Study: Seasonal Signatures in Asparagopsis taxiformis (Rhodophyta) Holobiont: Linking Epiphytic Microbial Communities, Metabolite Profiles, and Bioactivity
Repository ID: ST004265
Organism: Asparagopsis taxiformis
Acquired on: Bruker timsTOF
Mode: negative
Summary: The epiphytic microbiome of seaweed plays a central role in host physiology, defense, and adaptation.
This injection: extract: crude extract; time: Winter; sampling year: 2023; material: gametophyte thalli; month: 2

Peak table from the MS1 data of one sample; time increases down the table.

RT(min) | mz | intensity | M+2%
8.52 | 662.9385 | 3.3e3 | -
8.52 | 660.9413 | 2.8e3 | -
8.54 | 626.9616 | 2.5e3 | -
8.54 | 174.8409 | 1.7e3 | -
8.56 | 649.3809 | 3.6e3 | -
8.56 | 752.8774 | 2.0e3 | -
8.56 | 403.2886 | 1.5e3 | -
8.56 | 239.2019 | 1.5e3 | -
8.59 | 343.2678 | 2.5e3 | -
8.59 | 754.8749 | 1.2e3 | -
8.61 | 188.9056 | 1.4e3 | -
8.62 | 446.3387 | 2.4e3 | -
8.62 | 585.8613 | 2.3e3 | -
8.64 | 790.8317 | 1.6e3 | -
8.64 | 221.0674 | 1.3e3 | -
8.66 | 788.8339 | 4.3e3 | -
8.66 | 800.8973 | 3.3e3 | -
8.68 | 764.9209 | 3.7e3 | -
8.68 | 892.8324 | 3.0e3 | -
8.68 | 802.8946 | 2.4e3 | -
8.73 | 691.2868 | 2.9e3 | -
8.73 | 513.8034 | 2.3e3 | -
8.76 | 365.2187 | 1.8e3 | -
8.76 | 270.2521 | 1.5e3 | -
8.76 | 196.8425 | 1.4e3 | -
8.78 | 522.3821 | 3.7e3 | -
8.78 | 126.9207 | 1.4e3 | -
8.81 | 467.3183 | 3.5e3 | -
8.81 | 341.2700 | 3.1e3 | -
8.81 | 534.3811 | 3.0e3 | -
8.83 | 350.3068 | 4.0e3 | -
8.83 | 428.3375 | 3.6e3 | -
8.83 | 368.3180 | 1.6e3 | -
8.83 | 608.4174 | 1.5e3 | -
8.83 | 535.1776 | 1.4e3 | -
8.83 | 403.2882 | 1.4e3 | -
8.89 | 701.4115 | 3.3e3 | -
8.89 | 662.9553 | 2.0e3 | -
8.89 | 620.4178 | 2.0e3 | -
8.91 | 672.2932 | 3.9e3 | -
8.91 | 439.1716 | 3.1e3 | -
8.91 | 664.9536 | 2.4e3 | -
8.91 | 599.8758 | 1.9e3 | -
8.91 | 297.2439 | 1.7e3 | -
8.94 | 295.2264 | 3.9e3 | -
8.94 | 896.5422 | 3.8e3 | -
8.94 | 937.4182 | 2.2e3 | -
8.94 | 626.9804 | 2.1e3 | -
8.94 | 496.2825 | 2.0e3 | -
8.94 | 628.9777 | 1.6e3 | -
8.97 | 658.2772 | 3.7e3 | -
8.97 | 621.4047 | 3.3e3 | -
8.97 | 672.4880 | 3.0e3 | -
8.97 | 527.8191 | 2.9e3 | -
8.97 | 293.2488 | 2.0e3 | -
9.00 | 355.3219 | 2.0e3 | -
9.00 | 476.2757 | 1.9e3 | -
9.03 | 761.4499 | 4.2e3 | -
9.03 | 467.2321 | 3.9e3 | -
9.03 | 855.4928 | 3.0e3 | -
9.03 | 605.4784 | 1.8e3 | -
9.03 | 447.2380 | 1.8e3 | -
9.06 | 425.1853 | 1.9e3 | -
9.06 | 702.3303 | 1.8e3 | -
9.06 | 355.0575 | 1.4e3 | -
9.06 | 677.4484 | 1.1e3 | -
9.09 | 516.2879 | 3.8e3 | -
9.09 | 935.4152 | 2.7e3 | -
9.09 | 495.3180 | 2.5e3 | -
9.09 | 411.1698 | 2.3e3 | -
9.09 | 681.3211 | 1.5e3 | -
9.11 | 947.3229 | 3.3e3 | 47
9.11 | 811.4674 | 3.0e3 | -
9.14 | 755.6391 | 3.2e3 | -
9.14 | 689.5210 | 2.0e3 | -
9.14 | 666.3027 | 1.9e3 | -
9.17 | 983.4045 | 3.4e3 | -
9.20 | 658.9889 | 2.5e3 | -
9.20 | 547.4215 | 2.0e3 | -
9.24 | 575.3989 | 3.0e3 | -
9.24 | 313.2949 | 1.4e3 | -
9.26 | 489.1900 | 1.7e3 | -
9.29 | 599.5443 | 4.1e3 | -
9.29 | 479.0987 | 3.4e3 | -
9.29 | 443.1222 | 3.3e3 | -
9.29 | 541.8344 | 3.0e3 | -
9.29 | 271.2555 | 2.6e3 | -
9.29 | 221.1547 | 2.6e3 | -
9.29 | 410.2664 | 2.6e3 | -
9.29 | 196.8430 | 2.0e3 | -
9.29 | 815.5883 | 1.6e3 | -
9.29 | 118.9260 | 1.3e3 | -
9.32 | 845.3898 | 3.7e3 | -
9.32 | 656.9899 | 3.5e3 | -
9.32 | 843.3931 | 3.4e3 | -
9.32 | 686.5029 | 3.3e3 | -
9.32 | 822.8583 | 3.3e3 | -
9.32 | 828.8927 | 3.0e3 | -
9.32 | 616.4252 | 3.0e3 | -
9.32 | 830.8898 | 1.9e3 | -
9.36 | 596.4355 | 4.3e3 | -
9.36 | 754.3572 | 2.3e3 | -
9.36 | 345.2833 | 1.4e3 | -
9.36 | 530.4658 | 1.4e3 | -
9.36 | 126.9210 | 1.4e3 | -
9.39 | 455.2712 | 3.0e3 | -
9.39 | 186.9263 | 2.9e3 | -
9.39 | 299.0270 | 2.6e3 | -
9.42 | 555.3903 | 2.7e3 | -
9.42 | 600.5468 | 1.7e3 | -
9.42 | 316.7394 | 1.3e3 | -
9.45 | 951.3548 | 2.0e3 | -
9.48 | 688.4829 | 2.7e3 | -
9.48 | 704.4692 | 2.1e3 | -
9.48 | 365.2650 | 1.4e3 | -
9.51 | 691.4562 | 3.9e3 | -
9.51 | 637.4802 | 2.7e3 | -
9.54 | 555.8511 | 3.2e3 | -
9.54 | 592.4669 | 1.3e3 | -
9.58 | 652.2871 | 2.3e3 | -
9.58 | 122.9695 | 2.0e3 | -
9.61 | 470.9693 | 4.1e3 | -
9.61 | 720.2948 | 4.1e3 | -
9.61 | 614.4465 | 3.1e3 | -
9.61 | 1163.2448 | 2.4e3 | -
9.61 | 328.2863 | 2.1e3 | -
9.64 | 653.4279 | 3.8e3 | -
9.64 | 555.2676 | 3.0e3 | -
9.67 | 236.1062 | 1.4e3 | -
9.67 | 702.4986 | 1.2e3 | -
9.70 | 782.3896 | 4.3e3 | -
9.70 | 625.5596 | 3.3e3 | -
9.70 | 510.2636 | 2.8e3 | -
9.70 | 582.3595 | 1.4e3 | -
9.73 | 817.5146 | 3.3e3 | -
9.76 | 867.5305 | 3.3e3 | -
9.76 | 369.3012 | 3.3e3 | -
9.76 | 421.2815 | 1.8e3 | -
9.79 | 666.3032 | 2.6e3 | -
9.79 | 305.0036 | 2.4e3 | -
9.79 | 678.2790 | 1.9e3 | -
9.79 | 456.2703 | 1.2e3 | -
9.83 | 556.3012 | 4.4e3 | -
9.83 | 929.3553 | 4.1e3 | -
9.83 | 391.0215 | 4.1e3 | -
9.83 | 524.4328 | 3.0e3 | -
9.83 | 569.8663 | 2.8e3 | -
9.83 | 714.5815 | 2.3e3 | -
9.83 | 536.2950 | 2.1e3 | -
9.83 | 677.2819 | 2.0e3 | -
9.83 | 345.0161 | 1.8e3 | -
9.83 | 724.6098 | 1.6e3 | -
9.83 | 738.6255 | 1.5e3 | -
9.83 | 446.2421 | 1.2e3 | -
9.86 | 405.0373 | 4.2e3 | -
9.86 | 488.2576 | 3.7e3 | -
9.86 | 332.2968 | 3.6e3 | -
9.86 | 473.2827 | 3.5e3 | -
9.86 | 612.2725 | 3.4e3 | -
9.86 | 678.6041 | 3.0e3 | -
9.86 | 481.3029 | 2.3e3 | -
9.86 | 468.2487 | 1.4e3 | -
9.89 | 479.3749 | 3.5e3 | -
9.92 | 693.4726 | 4.1e3 | -
9.92 | 757.6566 | 3.9e3 | -
10.01 | 692.2644 | 2.1e3 | -
10.05 | 435.2968 | 1.7e3 | -
10.05 | 556.2696 | 1.6e3 | -
10.08 | 589.4512 | 3.2e3 | -
10.08 | 239.0605 | 2.4e3 | -
10.11 | 653.5118 | 2.5e3 | -
10.11 | 442.2652 | 1.7e3 | -
10.14 | 977.6418 | 3.1e3 | -
10.14 | 767.5317 | 3.0e3 | -
10.14 | 702.3041 | 2.7e3 | -
10.14 | 165.0410 | 1.8e3 | -
10.14 | 907.3766 | 1.7e3 | -
10.14 | 690.2504 | 1.7e3 | -
10.14 | 716.3196 | 1.2e3 | -
10.14 | 446.2424 | 1.1e3 | -
10.17 | 953.5974 | 1.5e3 | -
10.17 | 963.6278 | 1.4e3 | -
10.17 | 326.2701 | 1.3e3 | -
10.20 | 328.2860 | 3.5e3 | -
10.20 | 583.8820 | 2.9e3 | -
10.20 | 734.3094 | 1.9e3 | -
10.20 | 714.3036 | 1.8e3 | -
10.23 | 335.2961 | 3.8e3 | -
10.23 | 627.2751 | 3.5e3 | -
10.23 | 839.5897 | 3.5e3 | -
10.23 | 126.9217 | 2.4e3 | -
10.23 | 825.5731 | 2.0e3 | -
10.26 | 351.2034 | 4.3e3 | -
10.26 | 525.3110 | 3.2e3 | -
10.26 | 827.5548 | 2.4e3 | -
10.26 | 815.5453 | 1.5e3 | -
10.29 | 311.2960 | 3.9e3 | -
10.29 | 696.5248 | 2.1e3 | -
10.29 | 631.4616 | 1.5e3 | -
10.29 | 421.1489 | 1.3e3 | -
10.33 | 818.3081 | 2.9e3 | -
10.36 | 214.8353 | 3.2e3 | -
10.36 | 679.2763 | 2.3e3 | -
10.36 | 833.3283 | 2.2e3 | -
10.36 | 678.2786 | 1.9e3 | -
10.39 | 332.2952 | 2.6e3 | -
10.39 | 496.2826 | 2.3e3 | -
10.39 | 405.0369 | 2.2e3 | -
10.39 | 677.2817 | 1.9e3 | -
10.39 | 367.2622 | 1.8e3 | -
10.39 | 517.2862 | 1.8e3 | -
10.39 | 556.3029 | 1.7e3 | -
10.42 | 316.7395 | 1.4e3 | -
10.45 | 931.4559 | 3.8e3 | -
10.45 | 625.5055 | 3.0e3 | -
10.45 | 812.4009 | 2.8e3 | -
10.45 | 236.1058 | 1.3e3 | -
10.45 | 526.3128 | 1.3e3 | -
10.48 | 915.5983 | 3.5e3 | -
10.48 | 724.4569 | 2.7e3 | -
10.48 | 681.4718 | 2.4e3 | -
10.48 | 611.4898 | 1.4e3 | -
10.48 | 489.3794 | 1.3e3 | -
10.51 | 365.2652 | 4.2e3 | -
10.51 | 446.2422 | 1.2e3 | -
10.54 | 597.8981 | 1.9e3 | -
10.57 | 218.8312 | 3.7e3 | -
10.57 | 865.4638 | 3.3e3 | 67
10.57 | 345.2839 | 2.9e3 | -
10.57 | 726.2602 | 2.8e3 | -
10.57 | 198.8978 | 1.9e3 | -
10.57 | 605.4796 | 1.4e3 | -
10.57 | 429.2142 | 1.1e3 | -
10.60 | 366.2682 | 1.4e3 | -
10.63 | 607.4577 | 4.2e3 | -
10.63 | 621.4784 | 4.0e3 | -
10.63 | 695.4754 | 2.8e3 | -
10.63 | 357.0138 | 1.7e3 | -
10.66 | 710.2651 | 4.2e3 | -
10.66 | 743.5313 | 2.9e3 | -
10.66 | 365.2845 | 2.9e3 | -
10.66 | 801.5733 | 2.8e3 | -
10.66 | 665.4901 | 1.8e3 | -
10.66 | 487.2689 | 1.7e3 | -
10.66 | 653.5368 | 1.5e3 | -
10.66 | 791.5415 | 1.4e3 | -
10.66 | 673.2963 | 1.3e3 | -
10.66 | 282.2526 | 1.2e3 | -
10.69 | 723.4548 | 4.0e3 | -
10.69 | 869.4745 | 3.9e3 | -
10.69 | 485.2718 | 3.5e3 | -
10.69 | 898.5636 | 2.4e3 | -
10.69 | 731.4380 | 1.5e3 | -
10.69 | 277.1820 | 1.3e3 | -
10.69 | 294.1796 | 1.3e3 | -
10.69 | 487.3656 | 1.2e3 | -
10.72 | 909.3907 | 4.0e3 | -
10.72 | 691.5801 | 4.0e3 | -
10.72 | 708.2498 | 3.4e3 | -
10.72 | 419.1519 | 3.3e3 | -
10.72 | 833.6780 | 2.8e3 | -
10.72 | 549.4236 | 1.9e3 | -
10.72 | 287.2234 | 1.9e3 | -
10.72 | 816.5928 | 1.8e3 | -
10.72 | 609.4381 | 1.7e3 | -
10.72 | 591.4313 | 1.6e3 | -
10.72 | 725.4541 | 1.6e3 | -
10.72 | 770.4911 | 1.3e3 | -
10.72 | 171.1393 | 1.3e3 | -
10.75 | 341.0050 | 3.4e3 | -
10.75 | 170.8453 | 2.9e3 | -
10.75 | 746.3459 | 2.0e3 | -
10.75 | 977.6422 | 1.8e3 | -
10.75 | 570.3310 | 1.5e3 | -
10.75 | 774.6359 | 1.5e3 | -
10.75 | 419.3017 | 1.4e3 | -
10.75 | 653.3574 | 1.2e3 | -
10.78 | 501.4174 | 3.6e3 | -
10.78 | 838.5426 | 3.1e3 | -
10.78 | 198.8401 | 2.9e3 | -
10.78 | 591.3377 | 2.0e3 | -
10.78 | 825.5728 | 1.5e3 | -
10.78 | 555.3099 | 1.4e3 | -
10.78 | 606.4483 | 1.2e3 | -
10.82 | 795.5625 | 3.1e3 | -
10.82 | 372.3047 | 2.4e3 | -
10.82 | 884.5488 | 2.3e3 | -
10.82 | 571.3272 | 1.9e3 | -
10.82 | 718.8714 | 1.9e3 | -
10.82 | 531.3731 | 1.9e3 | -
10.82 | 718.9948 | 1.9e3 | -
10.82 | 718.8965 | 1.7e3 | -
10.82 | 121.0295 | 1.6e3 | -
10.82 | 718.8237 | 1.5e3 | -
10.82 | 714.5810 | 1.4e3 | -
10.82 | 720.4903 | 1.2e3 | -
10.82 | 539.3919 | 1.2e3 | -
10.85 | 1173.7612 | 3.7e3 | -
10.85 | 1211.7537 | 3.4e3 | 71
10.85 | 874.5198 | 3.1e3 | 50
10.85 | 569.3293 | 3.1e3 | -
10.85 | 527.4475 | 2.5e3 | -
10.85 | 718.6105 | 2.5e3 | -
10.85 | 365.2190 | 2.5e3 | -
10.85 | 755.5284 | 2.3e3 | -
10.85 | 343.2679 | 2.2e3 | -
10.85 | 718.5792 | 2.2e3 | -
10.85 | 425.1858 | 2.2e3 | -
10.85 | 719.7152 | 2.0e3 | -
10.85 | 647.3062 | 2.0e3 | -
10.85 | 669.6045 | 1.9e3 | -
10.85 | 696.6158 | 1.9e3 | -
10.85 | 719.7823 | 1.8e3 | -
10.85 | 719.6487 | 1.7e3 | -
10.85 | 129.0557 | 1.5e3 | -
10.85 | 435.2971 | 1.1e3 | -
10.88 | 561.4383 | 3.9e3 | -
10.88 | 815.5886 | 3.6e3 | -
10.88 | 723.4996 | 2.9e3 | -
10.88 | 611.4534 | 2.6e3 | -
10.88 | 443.1420 | 2.5e3 | -
10.88 | 537.3965 | 2.4e3 | -
10.88 | 718.6131 | 2.4e3 | -
10.88 | 669.4111 | 2.2e3 | -
10.88 | 719.6161 | 2.2e3 | -
10.88 | 446.2420 | 1.9e3 | -
10.88 | 691.5204 | 1.9e3 | -
10.88 | 717.5755 | 1.9e3 | -
10.88 | 718.9604 | 1.7e3 | -
10.88 | 540.3289 | 1.7e3 | -
10.88 | 779.5735 | 1.7e3 | -
10.88 | 719.0126 | 1.6e3 | -
10.88 | 433.2636 | 1.6e3 | -
10.88 | 718.6952 | 1.6e3 | -
10.88 | 174.0771 | 1.6e3 | -
10.88 | 755.4276 | 1.5e3 | -
10.88 | 103.0038 | 1.5e3 | -
10.88 | 526.3131 | 1.4e3 | -
10.91 | 719.5503 | 4.0e3 | -
10.91 | 299.0451 | 3.6e3 | -
10.91 | 453.3955 | 3.5e3 | -
10.91 | 738.4721 | 3.1e3 | -
10.91 | 357.3198 | 2.9e3 | -
10.91 | 611.3837 | 2.8e3 | -
10.91 | 845.6372 | 2.8e3 | -
10.91 | 725.4431 | 2.5e3 | -
10.91 | 773.6333 | 2.4e3 | -
10.91 | 691.2863 | 2.3e3 | -
10.91 | 763.5777 | 2.0e3 | -
10.91 | 724.6102 | 1.9e3 | -
10.91 | 569.2829 | 1.8e3 | -
10.91 | 765.5571 | 1.7e3 | -
10.91 | 657.3337 | 1.7e3 | -
10.91 | 797.5522 | 1.6e3 | -
10.91 | 671.2977 | 1.5e3 | -
10.91 | 359.2628 | 1.5e3 | -
10.91 | 706.5289 | 1.4e3 | -
10.91 | 171.1028 | 1.4e3 | -
10.91 | 625.3998 | 1.4e3 | -
10.91 | 495.3189 | 1.2e3 | -
10.91 | 487.4013 | 1.1e3 | -
10.94 | 881.5435 | 4.2e3 | -
10.94 | 515.2822 | 2.3e3 | -
10.94 | 144.9649 | 1.9e3 | -
10.94 | 502.4198 | 1.9e3 | -
10.94 | 585.3605 | 1.9e3 | -
10.94 | 455.2715 | 1.7e3 | -
10.94 | 866.4685 | 1.5e3 | -
10.94 | 236.1061 | 1.2e3 | -
10.97 | 479.3057 | 4.2e3 | -
10.97 | 539.3268 | 4.0e3 | -
10.97 | 363.1853 | 2.5e3 | -
10.97 | 383.1752 | 2.4e3 | -
10.97 | 511.2607 | 1.9e3 | -
10.97 | 867.4629 | 1.8e3 | -
11.00 | 114.9494 | 2.9e3 | -
11.00 | 311.1178 | 2.2e3 | -
11.00 | 477.3873 | 2.1e3 | -
11.00 | 421.1491 | 1.5e3 | -
11.00 | 680.4511 | 1.2e3 | -
11.03 | 664.4907 | 3.7e3 | -
11.03 | 846.6395 | 2.0e3 | -
11.03 | 645.5146 | 1.8e3 | -
11.03 | 211.9216 | 1.4e3 | -
11.03 | 725.4568 | 1.4e3 | -
11.06 | 709.4901 | 4.0e3 | -
11.06 | 548.4251 | 3.8e3 | -
11.06 | 702.5472 | 3.6e3 | -
11.06 | 403.3253 | 3.5e3 | -
11.06 | 279.8132 | 3.5e3 | -
11.06 | 669.3011 | 2.1e3 | -
11.06 | 189.8742 | 2.0e3 | -
11.06 | 101.9244 | 1.4e3 | -
11.08 | 759.5109 | 2.3e3 | -
11.08 | 290.7760 | 2.2e3 | -
11.08 | 132.9237 | 1.6e3 | -
11.08 | 1022.4447 | 1.3e3 | -
11.11 | 578.4795 | 3.3e3 | -
11.11 | 141.0172 | 3.2e3 | -
11.11 | 717.6114 | 2.9e3 | -
